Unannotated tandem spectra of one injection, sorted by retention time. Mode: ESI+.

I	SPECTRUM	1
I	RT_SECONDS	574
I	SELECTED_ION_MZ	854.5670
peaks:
184.074 ... 1.00
854.565 ... 0.98
671.500 ... 0.73
795.496 ... 0.66
146.982 ... 0.58
672.505 ... 0.39
796.497 ... 0.34
649.518 ... 0.27
650.521 ... 0.19
673.510 ... 0.12
806.569 ... 0.08
671.423 ... 0.05
797.479 ... 0.05
550.329 ... 0.05
185.078 ... 0.05
86.098 ... 0.04
807.580 ... 0.03
798.502 ... 0.03
//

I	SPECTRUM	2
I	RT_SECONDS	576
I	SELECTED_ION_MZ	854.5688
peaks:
854.563 ... 1.00
671.502 ... 0.76
795.494 ... 0.64
184.074 ... 0.58
146.982 ... 0.47
672.506 ... 0.44
796.498 ... 0.31
649.517 ... 0.17
673.513 ... 0.09
797.494 ... 0.09
164.994 ... 0.08
650.523 ... 0.07
806.570 ... 0.05
550.334 ... 0.05
467.251 ... 0.05
478.331 ... 0.04
146.953 ... 0.03
513.242 ... 0.03
445.273 ... 0.03
86.098 ... 0.03
795.388 ... 0.03
504.342 ... 0.03
//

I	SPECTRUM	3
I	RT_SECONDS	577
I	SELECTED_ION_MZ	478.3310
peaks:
478.326 ... 1.00
184.070 ... 0.48
//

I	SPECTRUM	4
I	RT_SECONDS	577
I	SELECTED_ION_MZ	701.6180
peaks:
184.074 ... 1.00
384.327 ... 0.20
401.353 ... 0.12
699.474 ... 0.10
385.327 ... 0.09
698.459 ... 0.08
698.968 ... 0.07
185.077 ... 0.06
665.600 ... 0.06
666.603 ... 0.05
339.293 ... 0.05
699.991 ... 0.03
//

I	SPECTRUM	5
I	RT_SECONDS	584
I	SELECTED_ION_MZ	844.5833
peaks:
184.074 ... 1.00
196.075 ... 0.80
844.580 ... 0.46
785.511 ... 0.40
661.514 ... 0.38
786.514 ... 0.20
662.519 ... 0.14
787.516 ... 0.08
795.495 ... 0.07
197.077 ... 0.07
478.328 ... 0.07
550.327 ... 0.07
185.077 ... 0.06
146.980 ... 0.06
645.483 ... 0.06
504.341 ... 0.06
671.501 ... 0.05
829.553 ... 0.05
649.517 ... 0.04
663.533 ... 0.04
842.610 ... 0.04
255.268 ... 0.04
796.502 ... 0.04
98.098 ... 0.04
399.291 ... 0.03
832.587 ... 0.03
828.555 ... 0.03
623.505 ... 0.03
//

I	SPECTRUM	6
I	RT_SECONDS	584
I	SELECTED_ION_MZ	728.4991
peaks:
184.075 ... 1.00
728.497 ... 0.39
185.077 ... 0.04
389.254 ... 0.03
621.414 ... 0.03
362.281 ... 0.03
337.278 ... 0.02
361.277 ... 0.02
186.126 ... 0.02
233.170 ... 0.02
331.209 ... 0.02
175.134 ... 0.02
363.282 ... 0.02
563.375 ... 0.02
157.103 ... 0.02
339.292 ... 0.01
125.003 ... 0.01
//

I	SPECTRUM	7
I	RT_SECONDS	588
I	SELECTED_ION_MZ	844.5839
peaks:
184.074 ... 1.00
196.074 ... 0.73
844.580 ... 0.34
785.510 ... 0.27
661.516 ... 0.22
786.507 ... 0.12
662.516 ... 0.07
550.326 ... 0.07
197.078 ... 0.05
185.077 ... 0.05
795.485 ... 0.05
98.097 ... 0.04
828.557 ... 0.04
671.501 ... 0.04
504.345 ... 0.04
649.520 ... 0.03
663.532 ... 0.03
125.000 ... 0.03
146.983 ... 0.03
842.653 ... 0.03
645.481 ... 0.03
842.585 ... 0.03
829.549 ... 0.03
86.098 ... 0.03
841.549 ... 0.02
399.291 ... 0.02
787.520 ... 0.02
646.483 ... 0.02
//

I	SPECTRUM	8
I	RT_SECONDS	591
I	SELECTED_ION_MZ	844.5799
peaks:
184.074 ... 1.00
196.074 ... 0.65
844.581 ... 0.28
785.510 ... 0.18
661.517 ... 0.14
786.510 ... 0.10
662.523 ... 0.09
185.076 ... 0.07
550.330 ... 0.06
146.981 ... 0.05
197.079 ... 0.05
671.501 ... 0.04
828.554 ... 0.03
663.531 ... 0.03
504.350 ... 0.03
769.479 ... 0.03
795.482 ... 0.03
841.540 ... 0.03
842.592 ... 0.03
86.099 ... 0.02
551.340 ... 0.02
787.504 ... 0.02
478.335 ... 0.02
829.555 ... 0.02
98.095 ... 0.02
198.081 ... 0.02
832.585 ... 0.02
842.656 ... 0.02
//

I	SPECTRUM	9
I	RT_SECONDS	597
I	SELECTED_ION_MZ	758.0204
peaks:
184.074 ... 1.00
758.017 ... 0.10
185.078 ... 0.06
385.274 ... 0.03
756.510 ... 0.01
125.001 ... 0.01
//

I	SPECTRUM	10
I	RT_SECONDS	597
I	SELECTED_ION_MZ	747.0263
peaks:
184.074 ... 1.00
605.550 ... 0.12
185.076 ... 0.11
359.259 ... 0.08
744.587 ... 0.05
606.553 ... 0.04
603.535 ... 0.04
186.079 ... 0.04
575.506 ... 0.03
117.092 ... 0.03
604.534 ... 0.02
392.296 ... 0.02
385.273 ... 0.02
607.550 ... 0.02
387.291 ... 0.02
737.495 ... 0.02
389.249 ... 0.02
184.026 ... 0.02
121.102 ... 0.02
360.260 ... 0.01
505.328 ... 0.01
124.999 ... 0.01
361.271 ... 0.01
743.578 ... 0.01
445.283 ... 0.01
133.100 ... 0.01
447.296 ... 0.01
609.525 ... 0.01
//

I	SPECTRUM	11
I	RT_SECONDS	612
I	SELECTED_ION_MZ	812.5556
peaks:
184.074 ... 1.00
185.078 ... 0.14
753.482 ... 0.13
812.557 ... 0.11
625.518 ... 0.10
809.586 ... 0.09
146.983 ... 0.09
754.488 ... 0.06
810.587 ... 0.06
626.519 ... 0.05
629.492 ... 0.04
808.581 ... 0.04
186.077 ... 0.03
677.549 ... 0.03
673.519 ... 0.03
125.000 ... 0.03
86.098 ... 0.03
279.268 ... 0.02
341.305 ... 0.02
627.531 ... 0.02
771.495 ... 0.02
630.494 ... 0.02
755.479 ... 0.02
164.010 ... 0.01
674.524 ... 0.01
95.086 ... 0.01
164.991 ... 0.01
607.512 ... 0.01
//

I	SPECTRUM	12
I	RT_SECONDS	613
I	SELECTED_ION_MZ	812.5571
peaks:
184.074 ... 1.00
753.480 ... 0.13
185.077 ... 0.12
809.587 ... 0.09
625.521 ... 0.09
812.557 ... 0.09
754.486 ... 0.07
146.984 ... 0.06
810.592 ... 0.04
626.524 ... 0.04
629.490 ... 0.03
808.582 ... 0.03
186.079 ... 0.03
673.516 ... 0.02
125.001 ... 0.02
755.495 ... 0.02
86.098 ... 0.02
677.551 ... 0.02
341.307 ... 0.01
279.267 ... 0.01
630.490 ... 0.01
674.519 ... 0.01
750.512 ... 0.01
627.525 ... 0.01
771.497 ... 0.01
164.009 ... 0.01
//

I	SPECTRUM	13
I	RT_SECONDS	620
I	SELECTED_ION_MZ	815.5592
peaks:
184.074 ... 1.00
815.561 ... 0.74
753.482 ... 0.15
146.982 ... 0.12
812.555 ... 0.12
677.548 ... 0.12
754.490 ... 0.09
813.560 ... 0.09
755.491 ... 0.04
673.514 ... 0.04
185.078 ... 0.04
447.293 ... 0.04
563.382 ... 0.04
389.255 ... 0.03
629.488 ... 0.03
117.093 ... 0.03
505.332 ... 0.03
679.464 ... 0.03
196.074 ... 0.03
678.548 ... 0.02
186.125 ... 0.02
627.530 ... 0.02
630.497 ... 0.02
279.269 ... 0.02
628.530 ... 0.02
737.504 ... 0.02
795.550 ... 0.02
621.417 ... 0.02
//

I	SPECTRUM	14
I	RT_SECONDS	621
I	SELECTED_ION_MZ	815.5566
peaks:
184.074 ... 1.00
815.557 ... 0.69
753.484 ... 0.15
754.487 ... 0.10
812.556 ... 0.10
813.560 ... 0.08
677.546 ... 0.08
146.982 ... 0.06
185.075 ... 0.06
505.333 ... 0.03
629.489 ... 0.03
673.514 ... 0.03
755.492 ... 0.03
678.545 ... 0.03
279.270 ... 0.03
447.293 ... 0.02
125.002 ... 0.02
157.102 ... 0.02
563.375 ... 0.02
186.081 ... 0.02
813.653 ... 0.02
621.416 ... 0.02
196.073 ... 0.02
627.534 ... 0.02
164.010 ... 0.02
737.504 ... 0.02
117.093 ... 0.02
630.495 ... 0.02
//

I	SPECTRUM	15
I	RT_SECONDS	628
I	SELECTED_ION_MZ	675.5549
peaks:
675.554 ... 1.00
184.072 ... 0.33
575.509 ... 0.07
433.339 ... 0.07
537.490 ... 0.07
411.342 ... 0.06
397.345 ... 0.06
//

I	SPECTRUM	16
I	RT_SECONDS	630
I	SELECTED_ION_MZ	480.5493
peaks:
480.553 ... 1.00
478.517 ... 0.05
//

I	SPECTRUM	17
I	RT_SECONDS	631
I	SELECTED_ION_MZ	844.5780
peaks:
844.580 ... 1.00
184.074 ... 0.18
563.377 ... 0.05
505.332 ... 0.04
447.298 ... 0.04
679.466 ... 0.04
186.127 ... 0.03
157.105 ... 0.03
675.547 ... 0.03
389.251 ... 0.03
842.570 ... 0.03
737.502 ... 0.03
676.557 ... 0.02
117.092 ... 0.02
621.421 ... 0.02
331.211 ... 0.02
313.203 ... 0.02
268.004 ... 0.02
796.539 ... 0.01
322.016 ... 0.01
622.423 ... 0.01
273.187 ... 0.01
506.338 ... 0.01
175.132 ... 0.01
233.177 ... 0.01
783.501 ... 0.01
795.542 ... 0.01
215.149 ... 0.01
//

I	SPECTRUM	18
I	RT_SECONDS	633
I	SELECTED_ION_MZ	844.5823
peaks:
844.580 ... 1.00
184.075 ... 0.11
563.384 ... 0.05
117.092 ... 0.04
447.294 ... 0.04
675.546 ... 0.04
679.460 ... 0.04
505.334 ... 0.04
621.412 ... 0.03
389.256 ... 0.03
175.135 ... 0.02
737.504 ... 0.02
186.124 ... 0.02
676.551 ... 0.02
564.382 ... 0.02
842.560 ... 0.02
215.144 ... 0.02
659.498 ... 0.02
185.078 ... 0.02
795.538 ... 0.02
157.103 ... 0.02
331.209 ... 0.02
783.484 ... 0.02
244.166 ... 0.01
738.503 ... 0.01
680.462 ... 0.01
233.175 ... 0.01
506.338 ... 0.01
//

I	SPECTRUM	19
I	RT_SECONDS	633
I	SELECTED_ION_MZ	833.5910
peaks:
184.074 ... 1.00
651.535 ... 0.95
652.541 ... 0.28
647.501 ... 0.11
830.570 ... 0.11
146.983 ... 0.09
771.494 ... 0.08
447.294 ... 0.08
117.091 ... 0.08
772.500 ... 0.08
341.307 ... 0.07
653.547 ... 0.07
648.505 ... 0.07
831.577 ... 0.06
833.587 ... 0.06
175.135 ... 0.06
621.422 ... 0.06
185.078 ... 0.05
157.102 ... 0.05
679.458 ... 0.05
389.252 ... 0.05
505.334 ... 0.05
737.500 ... 0.04
233.177 ... 0.04
563.377 ... 0.04
267.270 ... 0.03
133.102 ... 0.03
157.121 ... 0.03
//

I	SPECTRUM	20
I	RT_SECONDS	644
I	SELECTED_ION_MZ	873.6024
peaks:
873.601 ... 1.00
505.333 ... 0.06
621.416 ... 0.05
186.124 ... 0.05
184.074 ... 0.04
795.539 ... 0.03
563.375 ... 0.03
447.289 ... 0.03
175.134 ... 0.03
389.251 ... 0.03
679.464 ... 0.03
564.382 ... 0.03
737.509 ... 0.02
853.589 ... 0.02
244.169 ... 0.02
117.091 ... 0.02
871.119 ... 0.02
702.574 ... 0.02
445.287 ... 0.02
701.571 ... 0.02
448.298 ... 0.02
215.145 ... 0.02
307.299 ... 0.01
703.580 ... 0.01
680.463 ... 0.01
115.078 ... 0.01
622.416 ... 0.01
854.583 ... 0.01
//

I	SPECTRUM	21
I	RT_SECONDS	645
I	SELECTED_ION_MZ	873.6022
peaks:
873.601 ... 1.00
184.075 ... 0.04
621.415 ... 0.04
679.461 ... 0.04
117.091 ... 0.04
563.376 ... 0.04
505.335 ... 0.03
389.251 ... 0.03
175.134 ... 0.03
157.122 ... 0.03
447.291 ... 0.03
737.505 ... 0.02
795.536 ... 0.02
796.541 ... 0.02
273.188 ... 0.02
854.584 ... 0.02
186.127 ... 0.02
680.465 ... 0.01
99.082 ... 0.01
244.165 ... 0.01
853.585 ... 0.01
702.582 ... 0.01
233.172 ... 0.01
575.533 ... 0.01
622.429 ... 0.01
313.199 ... 0.01
115.080 ... 0.01
331.214 ... 0.01
//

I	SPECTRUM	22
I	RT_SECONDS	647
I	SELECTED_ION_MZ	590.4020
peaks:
590.401 ... 1.00
587.556 ... 0.08
310.312 ... 0.05
588.545 ... 0.05
//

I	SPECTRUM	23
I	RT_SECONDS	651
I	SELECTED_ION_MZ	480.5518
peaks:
480.551 ... 1.00
270.313 ... 0.06
478.531 ... 0.05
//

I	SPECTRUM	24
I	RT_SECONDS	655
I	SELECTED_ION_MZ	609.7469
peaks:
609.747 ... 1.00
236.239 ... 0.26
505.331 ... 0.05
447.296 ... 0.04
282.276 ... 0.04
563.372 ... 0.04
389.253 ... 0.04
117.093 ... 0.03
237.236 ... 0.03
254.245 ... 0.02
380.244 ... 0.02
//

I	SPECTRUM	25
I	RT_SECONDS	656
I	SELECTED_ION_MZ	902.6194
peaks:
902.621 ... 1.00
679.454 ... 0.05
447.301 ... 0.04
621.416 ... 0.04
186.125 ... 0.04
795.535 ... 0.04
505.338 ... 0.03
563.381 ... 0.03
175.135 ... 0.03
117.089 ... 0.02
157.108 ... 0.02
184.076 ... 0.02
215.144 ... 0.02
157.127 ... 0.02
564.385 ... 0.02
737.516 ... 0.02
305.982 ... 0.02
738.498 ... 0.02
448.290 ... 0.02
99.083 ... 0.02
873.076 ... 0.01
900.641 ... 0.01
899.709 ... 0.01
853.599 ... 0.01
389.253 ... 0.01
796.550 ... 0.01
//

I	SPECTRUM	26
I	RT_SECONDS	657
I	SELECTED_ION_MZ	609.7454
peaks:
609.745 ... 1.00
236.238 ... 0.07
310.309 ... 0.04
447.288 ... 0.04
389.257 ... 0.03
409.266 ... 0.03
117.091 ... 0.03
351.227 ... 0.03
563.379 ... 0.03
282.320 ... 0.03
525.353 ... 0.03
505.334 ... 0.02
237.239 ... 0.02
313.202 ... 0.02
331.219 ... 0.02
254.247 ... 0.02
409.764 ... 0.02
467.309 ... 0.02
445.283 ... 0.02
564.388 ... 0.02
//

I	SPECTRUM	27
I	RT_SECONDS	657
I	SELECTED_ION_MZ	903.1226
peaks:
903.124 ... 1.00
901.609 ... 0.06
563.374 ... 0.05
621.415 ... 0.04
679.456 ... 0.04
795.543 ... 0.04
737.507 ... 0.03
186.122 ... 0.03
505.336 ... 0.03
447.285 ... 0.02
506.337 ... 0.02
215.141 ... 0.02
796.548 ... 0.02
233.176 ... 0.02
175.136 ... 0.02
389.255 ... 0.02
305.981 ... 0.02
448.299 ... 0.02
117.091 ... 0.02
853.584 ... 0.02
157.121 ... 0.01
206.140 ... 0.01
157.103 ... 0.01
680.469 ... 0.01
313.195 ... 0.01
900.602 ... 0.01
625.518 ... 0.01
244.167 ... 0.01
//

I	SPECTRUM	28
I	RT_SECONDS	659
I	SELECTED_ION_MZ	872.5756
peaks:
872.574 ... 1.00
701.572 ... 0.13
649.422 ... 0.10
184.075 ... 0.08
417.245 ... 0.07
870.098 ... 0.06
87.045 ... 0.06
765.501 ... 0.06
702.568 ... 0.06
870.603 ... 0.05
475.289 ... 0.05
365.112 ... 0.05
533.329 ... 0.05
592.384 ... 0.04
//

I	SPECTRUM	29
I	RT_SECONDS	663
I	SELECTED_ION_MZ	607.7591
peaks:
389.254 ... 1.00
409.273 ... 0.88
605.429 ... 0.88
310.313 ... 0.84
117.092 ... 0.69
447.294 ... 0.67
282.319 ... 0.61
//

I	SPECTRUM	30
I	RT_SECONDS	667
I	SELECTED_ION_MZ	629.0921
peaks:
629.093 ... 1.00
447.287 ... 0.06
351.223 ... 0.05
//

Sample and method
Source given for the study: food metagenome
MS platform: maXis
Material: food and beverage
Method: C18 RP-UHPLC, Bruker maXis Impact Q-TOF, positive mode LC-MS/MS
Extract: ethanol
Title: Global Foodomics dataset 3500
